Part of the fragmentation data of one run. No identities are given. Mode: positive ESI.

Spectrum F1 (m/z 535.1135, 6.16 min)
102.1149 / 46
102.1214 / 73
102.1278 / 71
102.1342 / 41
125.0934 / 39
151.0177 / 39
165.0412 / 50
165.0493 / 63
165.0575 / 46
193.0460 / 41
195.0454 / 59
195.0543 / 65
195.0631 / 42
325.0395 / 55
325.0509 / 65
355.0721 / 49
411.6754 / 100
411.7527 / 57

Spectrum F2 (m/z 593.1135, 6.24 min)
165.0493 / 100
191.0043 / 19
193.0460 / 33
195.0543 / 45
209.0355 / 44
209.0538 / 41
249.1185 / 22
368.0413 / 27
381.0695 / 29
383.0682 / 28
383.1055 / 22
387.0937 / 25
401.0877 / 32
411.6754 / 69
411.7527 / 42
436.0186 / 24
499.0980 / 21
559.1150 / 25

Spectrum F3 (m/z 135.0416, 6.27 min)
99.0324 / 100

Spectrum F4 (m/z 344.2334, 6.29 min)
95.0413 / 30
95.0475 / 52
95.0537 / 43
95.0599 / 25
95.0661 / 19
95.0723 / 13
95.0785 / 16
95.0846 / 17
105.0298 / 20
107.0506 / 100
108.0649 / 13
119.0454 / 32
123.0349 / 51
135.0360 / 55
137.0508 / 34
141.0724 / 17
195.0986 / 34
240.0704 / 14

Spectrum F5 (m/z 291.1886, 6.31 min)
97.0704 / 77
110.0612 / 62
115.9477 / 83
115.9545 / 77
115.9614 / 58
123.0983 / 75
123.1054 / 100
123.1124 / 71
127.0257 / 58
133.0288 / 60
137.0880 / 73
155.0638 / 71
155.0717 / 77
169.0633 / 58
169.0715 / 90
218.0839 / 58
218.0933 / 71
237.1470 / 62

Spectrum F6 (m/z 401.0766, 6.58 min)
152.0418 / 27
159.0748 / 31
160.0374 / 37
165.0493 / 28
165.0656 / 37
165.0738 / 51
165.0820 / 31
192.0942 / 33
195.0543 / 31
195.0631 / 33
209.0263 / 63
209.0355 / 100
209.0447 / 95
209.0538 / 58
209.0906 / 31
210.0283 / 28
297.0667 / 31
386.0697 / 32

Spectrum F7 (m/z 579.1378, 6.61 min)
177.0414 / 30
177.0498 / 31
205.0421 / 32
205.0512 / 42
205.0603 / 49
205.0694 / 45
208.1000 / 34
345.1025 / 30
371.0814 / 34
387.0936 / 30
400.0708 / 37
400.0835 / 75
400.0962 / 100
400.1089 / 87
400.1216 / 58
400.1343 / 34
411.6754 / 54
411.7527 / 51

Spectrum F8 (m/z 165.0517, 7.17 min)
109.0508 / 70
123.0349 / 76
124.0373 / 100
125.0934 / 32

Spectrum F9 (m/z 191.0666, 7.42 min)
102.0443 / 20
104.0622 / 35
107.0637 / 32
119.0524 / 25
133.0581 / 54
134.0048 / 18
134.0636 / 52
137.0583 / 30
147.0405 / 100
151.0567 / 16
162.0685 / 17
163.0320 / 19
165.0493 / 52

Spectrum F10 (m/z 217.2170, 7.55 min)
94.9918 / 18
102.1278 / 30
103.0541 / 25
105.0819 / 19
111.9346 / 19
116.0640 / 40
117.0650 / 100
118.0704 / 25
126.0042 / 22
127.0544 / 55
128.0585 / 33
129.0667 / 31
131.0439 / 19
137.0211 / 23
146.0718 / 38
155.0558 / 24
156.0618 / 30
159.0427 / 28

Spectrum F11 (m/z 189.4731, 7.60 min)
99.0324 / 57
102.1278 / 54
103.0541 / 80
103.0605 / 54
104.0493 / 56
108.9049 / 65
117.0582 / 65
117.0650 / 100
117.0719 / 74
117.0788 / 54
132.0491 / 54
146.0334 / 59
146.0411 / 56
163.0645 / 81
163.0726 / 98
166.0462 / 54
175.0779 / 91
175.0863 / 100

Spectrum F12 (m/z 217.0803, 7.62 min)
97.0454 / 59
97.0767 / 65
110.0079 / 69
110.0146 / 69
111.0829 / 57
111.0896 / 57
112.0018 / 59
112.0086 / 86
112.0153 / 61
116.0161 / 71
116.0229 / 55
116.0503 / 65
116.0571 / 100
116.0640 / 69
119.0732 / 57
119.0801 / 57
123.1054 / 55
139.0731 / 78

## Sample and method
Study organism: Fungi
MS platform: micrOTOF
Preparation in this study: Crude extracts of fungal pure cultures analysed by UPLC-HR-ESI-MS/MS on a micrOTOF instrument.
Setting: root endosphere of plants, Europe
Material: crude extract of pure culture
Method: UPLC-HR-ESI-MS/MS micrOTOF
Title: Metabolomics-based chemotaxonomy of root endophytic fungi - UPLC-HR-ESI-MS/MS dataset
Keywords: Endophytes, Fungi
